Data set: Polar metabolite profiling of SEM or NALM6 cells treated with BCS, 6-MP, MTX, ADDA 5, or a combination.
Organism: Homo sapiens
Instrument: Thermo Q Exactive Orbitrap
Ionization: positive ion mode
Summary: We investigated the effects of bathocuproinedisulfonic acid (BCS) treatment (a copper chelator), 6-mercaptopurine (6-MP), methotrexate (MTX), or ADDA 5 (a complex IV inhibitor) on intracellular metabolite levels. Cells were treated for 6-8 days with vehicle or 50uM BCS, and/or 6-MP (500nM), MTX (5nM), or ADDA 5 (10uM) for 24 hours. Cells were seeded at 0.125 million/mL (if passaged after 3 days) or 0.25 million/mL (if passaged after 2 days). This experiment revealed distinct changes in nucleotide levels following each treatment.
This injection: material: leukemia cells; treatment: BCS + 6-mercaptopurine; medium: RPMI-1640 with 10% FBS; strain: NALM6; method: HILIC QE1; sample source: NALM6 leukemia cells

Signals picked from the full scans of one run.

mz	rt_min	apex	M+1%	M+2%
131.034	3.55	5.3e5	-	-
414.034	3.55	1.7e5	-	-
241.154	3.58	5.7e5	-	-
342.027	3.58	3.3e5	-	-
152.016	3.58	1.2e5	-	-
398.011	3.61	2.6e5	-	-
324.017	3.61	2.6e5	-	-
140.082	3.63	6.2e5	-	-
124.094	3.63	4.9e5	-	-
181.990	3.63	1.4e5	-	-
335.015	3.66	2.0e5	-	-
288.107	3.66	1.9e5	-	-
112.075	3.66	1.8e5	-	-
290.123	3.66	1.8e5	-	-
239.138	3.66	1.5e5	-	-
245.095	3.66	1.4e5	-	-
172.133	3.66	1.3e5	-	-
301.102	3.68	9.5e5	-	-
114.055	3.68	8.5e5	-	-
385.069	3.68	7.0e5	-	-
332.331	3.68	6.7e5	-	-
230.065	3.68	3.7e5	-	-
259.128	3.68	2.9e5	-	-
273.108	3.68	2.5e5	-	-
229.154	3.68	2.3e5	-	-
420.956	3.68	2.3e5	-	-
170.044	3.68	2.2e5	-	-
238.089	3.68	2.2e5	-	-
233.078	3.68	2.0e5	-	-
540.037	3.68	1.9e5	-	-
338.134	3.68	1.9e5	-	-
236.102	3.68	1.8e5	-	-
251.185	3.68	1.5e5	-	-
234.148	3.68	1.4e5	-	-
326.134	3.68	1.4e5	-	-
315.118	3.71	9.0e5	14	-
184.071	3.71	7.9e5	-	-
237.086	3.71	7.0e5	-	-
154.050	3.71	6.5e5	-	-
155.045	3.71	6.5e5	-	-
232.071	3.71	3.9e5	-	-
122.071	3.71	3.2e5	-	-
242.031	3.71	2.9e5	-	-
246.116	3.71	1.8e5	-	-
139.050	3.74	9.4e5	-	-
140.082	3.74	8.1e5	-	-
217.081	3.74	7.5e5	-	-
124.092	3.74	7.1e5	-	-
260.076	3.74	3.2e5	-	-
187.107	3.74	2.2e5	-	-
82.052	3.76	7.2e5	-	-
128.101	3.76	6.0e5	-	-
103.054	3.76	2.8e5	-	-
333.334	3.76	2.5e5	-	-
303.071	3.76	2.0e5	-	-
173.055	3.76	1.5e5	-	-
76.039	3.76	1.5e5	-	-
304.102	3.76	1.5e5	-	-
286.103	3.76	1.3e5	-	-
790.622	3.76	1.2e5	-	-
111.081	3.79	5.8e5	-	-
254.107	3.79	3.2e5	-	-
286.091	3.79	2.6e5	-	-
491.983	3.79	2.0e5	-	-
356.108	3.79	1.9e5	-	-
198.095	3.79	1.8e5	-	-
298.111	3.79	1.6e5	-	-
270.116	3.79	1.4e5	-	-
149.059	3.79	1.4e5	-	-
785.586	3.79	1.3e5	-	-
122.060	3.79	1.1e5	-	-
126.101	3.82	9.5e5	-	-
146.081	3.82	5.3e5	-	-
434.935	3.82	5.3e5	-	-
199.071	3.82	4.9e5	-	-
86.060	3.82	4.3e5	-	-
160.060	3.82	4.1e5	-	-
214.180	3.82	1.8e5	-	-
337.102	3.82	1.4e5	-	-
150.026	3.82	1.3e5	-	-
431.075	3.82	1.0e5	-	-
118.065	3.84	3.3e5	-	-
258.060	3.84	1.6e5	-	-
158.090	3.84	1.4e5	-	-
221.092	3.84	1.4e5	-	-
276.195	3.87	1.3e5	-	-
187.071	3.90	4.5e5	-	-
284.124	3.90	2.7e5	-	-
158.096	3.90	2.1e5	-	-
152.107	3.90	1.9e5	-	-
136.112	3.90	1.7e5	-	-
395.971	3.90	1.4e5	-	-
301.089	3.90	1.2e5	-	-
139.123	3.90	1.1e5	-	-
114.066	3.92	7.2e5	-	-
146.044	3.92	5.2e5	-	-
212.102	3.92	4.7e5	-	-
120.044	3.92	2.1e5	-	-
243.023	3.92	1.2e5	-	-
127.032	3.92	1.2e5	-	-
203.055	3.98	2.8e5	-	-
219.097	3.98	1.2e5	-	-
227.183	3.98	1.1e5	-	-
291.118	4.00	7.0e5	-	-
85.076	4.00	2.8e5	-	-
124.094	4.00	2.7e5	-	-
172.133	4.00	1.6e5	-	-
342.129	4.00	1.1e5	-	-
282.116	4.00	9.6e4	-	-
273.119	4.03	8.1e5	-	-
812.977	4.03	4.6e5	-	-
414.034	4.03	2.7e5	-	-
817.932	4.03	1.9e5	-	-
214.082	4.03	1.4e5	-	-
228.232	4.03	1.3e5	-	-
442.036	4.03	1.2e5	-	-
421.334	4.03	1.1e5	-	-
561.073	4.03	9.6e4	-	-
385.088	4.03	8.8e4	-	-
99.074	4.06	4.0e5	-	-
272.076	4.06	3.5e5	-	-
201.050	4.06	1.4e5	-	-
147.080	4.06	1.2e5	-	-
298.103	4.06	1.1e5	-	-
316.122	4.06	9.6e4	-	-
254.084	4.06	8.5e4	-	-
254.124	4.08	2.5e5	-	-
283.078	4.08	2.3e5	-	-
345.129	4.08	1.5e5	-	-
336.326	4.08	1.0e5	-	-
82.052	4.11	8.3e5	-	-
166.050	4.11	7.0e5	-	-
113.034	4.11	1.6e5	-	-
185.044	4.13	1.4e5	-	-
244.081	4.16	4.8e5	-	-
185.055	4.16	4.4e5	-	-
247.092	4.16	1.3e5	-	-
612.999	4.19	9.5e5	-	-
122.006	4.19	5.3e5	-	-
380.984	4.19	4.8e5	-	-
581.009	4.19	4.4e5	-	-
406.016	4.19	4.3e5	-	-
610.983	4.19	4.2e5	-	-
377.984	4.19	3.4e5	-	-
382.016	4.19	2.7e5	-	-
362.974	4.19	2.4e5	-	-
181.990	4.19	2.4e5	-	-
201.077	4.19	2.3e5	-	-
172.071	4.19	1.7e5	-	-
398.011	4.19	1.6e5	-	-
396.998	4.19	1.6e5	-	-
830.901	4.19	1.2e5	-	-
202.084	4.21	2.1e5	-	-
271.038	4.24	6.3e5	-	-
185.088	4.24	3.8e5	-	-
158.064	4.24	3.0e5	-	-
528.073	4.24	1.5e5	-	-
413.968	4.24	1.4e5	-	-
174.127	4.24	1.1e5	-	-
123.055	4.27	8.7e5	-	-
204.123	4.27	6.5e5	-	-
103.041	4.27	6.1e5	-	-
99.055	4.27	4.8e5	-	-
202.016	4.27	4.3e5	-	-
274.103	4.27	3.1e5	-	-
153.042	4.27	3.0e5	-	-
140.016	4.27	2.7e5	-	-
200.001	4.27	2.0e5	-	-
152.058	4.27	1.9e5	-	-
147.055	4.27	1.8e5	-	-
338.341	4.27	1.7e5	-	-
186.088	4.27	1.7e5	-	-
126.066	4.27	1.5e5	-	-
150.127	4.27	1.5e5	-	-
790.621	4.27	1.4e5	-	-
108.044	4.27	1.4e5	-	-
131.085	4.27	1.4e5	-	-
330.081	4.27	1.4e5	-	-
102.091	4.27	1.2e5	-	-
196.006	4.27	1.1e5	-	-
250.118	4.27	1.0e5	-	-
299.087	4.27	1.0e5	-	-
413.983	4.29	3.6e5	-	-
544.032	4.29	2.7e5	-	-
142.073	4.29	2.0e5	-	-
186.065	4.29	1.7e5	-	-
338.157	4.29	1.5e5	-	-
328.102	4.29	1.1e5	-	-
335.106	4.29	1.1e5	-	-
484.253	4.29	9.1e4	-	-
138.122	4.29	8.7e4	-	-
202.094	4.32	5.6e5	-	-
107.060	4.32	2.0e5	-	-
182.044	4.32	1.5e5	-	-
174.089	4.32	1.4e5	-	-
356.108	4.32	1.0e5	-	-
273.091	4.32	9.8e4	-	-
200.183	4.32	9.4e4	-	-
185.083	4.35	2.0e5	-	-
121.069	4.35	1.4e5	-	-
413.082	4.35	9.1e4	-	-
122.060	4.37	7.8e5	-	-
413.994	4.37	7.4e5	-	-
89.997	4.37	2.1e5	-	-
212.072	4.37	1.3e5	-	-
158.044	4.40	3.5e5	-	-
186.069	4.40	3.2e5	-	-
151.050	4.40	1.4e5	-	-
135.080	4.40	1.3e5	-	-
180.096	4.40	1.1e5	-	-
133.079	4.43	7.8e4	-	-
124.081	4.45	5.8e5	-	-
379.976	4.45	4.2e5	-	-
413.021	4.45	3.8e5	-	-
109.052	4.45	1.5e5	-	-
175.071	4.45	1.3e5	-	-
173.038	4.45	1.1e5	-	-
275.123	4.48	8.4e5	-	-
284.069	4.48	2.2e5	-	-
269.113	4.48	1.3e5	-	-
276.195	4.48	1.1e5	-	-
111.066	4.51	7.4e5	-	-
227.077	4.51	2.2e5	-	-
813.975	4.51	1.6e5	-	-
148.087	4.53	3.0e5	-	-
124.099	4.53	9.9e4	-	-
103.500	4.53	8.4e4	-	-
351.010	4.58	8.6e5	-	-
382.999	4.58	7.9e5	-	-
566.993	4.58	7.8e5	-	-
406.015	4.58	5.2e5	-	-
581.009	4.58	4.6e5	-	-
122.006	4.58	4.4e5	-	-
348.994	4.58	4.4e5	-	-
352.018	4.58	4.1e5	-	-
380.984	4.58	4.0e5	-	-
304.051	4.58	3.9e5	-	-
241.064	4.58	3.4e5	-	-
346.978	4.58	3.4e5	-	-
140.016	4.58	3.1e5	-	-
429.016	4.58	2.7e5	-	-
424.026	4.58	2.7e5	-	-
430.000	4.58	2.6e5	-	-
152.034	4.58	2.4e5	-	-
362.973	4.58	1.9e5	-	-
151.050	4.58	1.6e5	-	-
191.081	4.58	1.5e5	-	-
183.040	4.58	1.5e5	-	-
380.964	4.58	1.3e5	-	-
292.113	4.58	1.3e5	-	-
178.108	4.61	5.0e5	-	-
202.108	4.61	4.2e5	-	-
196.119	4.61	3.5e5	-	-
146.980	4.61	3.4e5	-	-
161.082	4.61	2.9e5	-	-
190.049	4.61	2.1e5	-	-
187.180	4.64	3.9e5	-	-
234.148	4.64	1.0e5	-	-
153.077	4.66	8.7e5	-	-
238.082	4.66	4.5e5	-	-
126.093	4.66	3.2e5	-	-
522.081	4.66	2.6e5	-	-
199.983	4.66	2.3e5	-	-
257.038	4.66	1.3e5	-	-
225.069	4.66	1.2e5	-	-
385.069	4.69	8.2e5	-	-
384.085	4.69	7.7e5	-	-
454.054	4.69	5.6e5	-	-
398.977	4.69	5.4e5	-	-
269.076	4.69	4.5e5	-	-
242.065	4.69	4.3e5	-	-
241.081	4.69	4.2e5	-	-
323.087	4.69	4.1e5	-	-
345.086	4.69	4.1e5	-	-
385.087	4.69	4.1e5	-	-
348.064	4.69	3.9e5	-	-
332.097	4.69	3.3e5	-	-
127.050	4.69	3.3e5	-	-
413.082	4.69	2.6e5	-	-
550.075	4.69	2.5e5	-	-
360.111	4.69	1.9e5	-	-
318.081	4.69	1.5e5	-	-
561.074	4.69	1.4e5	-	-
229.081	4.72	8.1e5	-	-
225.086	4.72	7.8e5	-	-
341.097	4.72	5.1e5	-	-
227.066	4.72	4.7e5	-	-
317.097	4.72	4.2e5	-	-
233.113	4.72	3.2e5	-	-
354.082	4.72	2.9e5	-	-
369.092	4.72	2.3e5	-	-
350.108	4.72	2.2e5	-	-
181.060	4.72	2.2e5	-	-
356.108	4.72	2.0e5	-	-
338.098	4.72	1.9e5	-	-
124.077	4.72	1.8e5	-	-
251.102	4.72	1.6e5	-	-
247.092	4.72	1.5e5	-	-
209.055	4.72	1.5e5	-	-
270.060	4.72	1.3e5	-	-
355.113	4.72	1.3e5	-	-
301.048	4.74	8.1e5	-	-
188.055	4.74	7.7e5	-	-
144.982	4.74	7.4e5	-	-
319.020	4.74	6.1e5	-	-
138.115	4.74	4.6e5	-	-
316.066	4.74	4.3e5	-	-
179.081	4.74	3.4e5	-	-
162.076	4.74	3.1e5	-	-
335.015	4.74	3.0e5	-	-
226.071	4.74	2.1e5	-	-
357.092	4.74	1.9e5	-	-
217.097	4.74	1.9e5	-	-
256.081	4.74	1.7e5	-	-
305.097	4.74	1.7e5	-	-
394.070	4.74	1.7e5	-	-
181.097	4.74	1.5e5	-	-
217.118	4.74	1.5e5	-	-
352.123	4.74	1.4e5	-	-
196.079	4.74	1.4e5	-	-
254.065	4.74	1.3e5	-	-
371.108	4.74	1.3e5	-	-
170.044	4.74	1.2e5	-	-
194.044	4.74	1.1e5	-	-
244.093	4.77	5.7e5	-	-
206.066	4.77	2.6e5	-	-
389.119	4.77	1.9e5	-	-
255.060	4.77	1.4e5	-	-
399.103	4.77	1.4e5	-	-
444.100	4.77	1.4e5	-	-
272.087	4.80	8.8e5	-	-
460.042	4.80	4.5e5	-	-
277.102	4.80	3.6e5	-	-
396.199	4.80	3.1e5	-	-
317.134	4.80	2.5e5	-	-
167.045	4.80	2.4e5	-	-
316.102	4.80	2.0e5	-	-
189.065	4.80	1.9e5	-	-
680.479	4.80	1.8e5	-	-
112.075	4.80	1.7e5	-	-
283.038	4.80	1.7e5	-	-
182.092	4.80	1.6e5	-	-
251.185	4.80	1.6e5	-	-
267.097	4.80	1.5e5	-	-
338.157	4.80	1.3e5	-	-
300.071	4.80	1.2e5	-	-
299.087	4.80	1.2e5	-	-
331.113	4.82	6.9e5	-	-
154.061	4.82	6.2e5	-	-
361.123	4.82	6.1e5	-	-
299.123	4.82	4.9e5	-	-
233.065	4.82	4.4e5	-	-
325.102	4.82	3.5e5	-	-
200.103	4.82	3.0e5	-	-
314.134	4.82	3.0e5	-	-
185.055	4.82	3.0e5	-	-
215.055	4.82	3.0e5	-	-
259.092	4.82	3.0e5	-	-
296.097	4.82	2.8e5	-	-
303.118	4.82	2.1e5	-	-
258.060	4.82	2.1e5	-	-
239.139	4.82	2.1e5	-	-
352.320	4.82	2.0e5	-	-
794.603	4.82	1.9e5	-	-
396.085	4.82	1.8e5	-	-
274.091	4.82	1.7e5	-	-
223.071	4.82	1.6e5	-	-
766.573	4.82	1.5e5	-	-
735.571	4.82	1.5e5	-	-
298.103	4.82	1.5e5	-	-
303.082	4.82	1.4e5	-	-
403.080	4.82	1.4e5	-	-
445.177	4.82	1.4e5	-	-
278.113	4.82	1.3e5	-	-
139.086	4.82	1.1e5	-	-
227.102	4.85	5.5e5	-	-
190.071	4.85	5.4e5	-	-
286.103	4.85	5.4e5	-	-
219.097	4.85	3.3e5	-	-
286.139	4.85	3.0e5	-	-
219.056	4.85	2.9e5	-	-
196.108	4.85	2.8e5	-	-
228.097	4.85	2.8e5	-	-
130.061	4.85	2.8e5	-	-
260.124	4.85	2.6e5	-	-
264.107	4.85	2.5e5	-	-
237.086	4.85	2.4e5	-	-
359.125	4.85	2.3e5	-	-
296.123	4.85	2.3e5	-	-
89.071	4.85	2.0e5	-	-
537.191	4.85	2.0e5	-	-
467.090	4.85	1.9e5	-	-
419.112	4.85	1.9e5	-	-
812.612	4.85	1.9e5	-	-
769.555	4.85	1.7e5	-	-
744.588	4.85	1.7e5	-	-
229.199	4.85	1.7e5	-	-
304.299	4.85	1.7e5	-	-
214.180	4.85	1.6e5	-	-
239.148	4.85	1.6e5	-	-
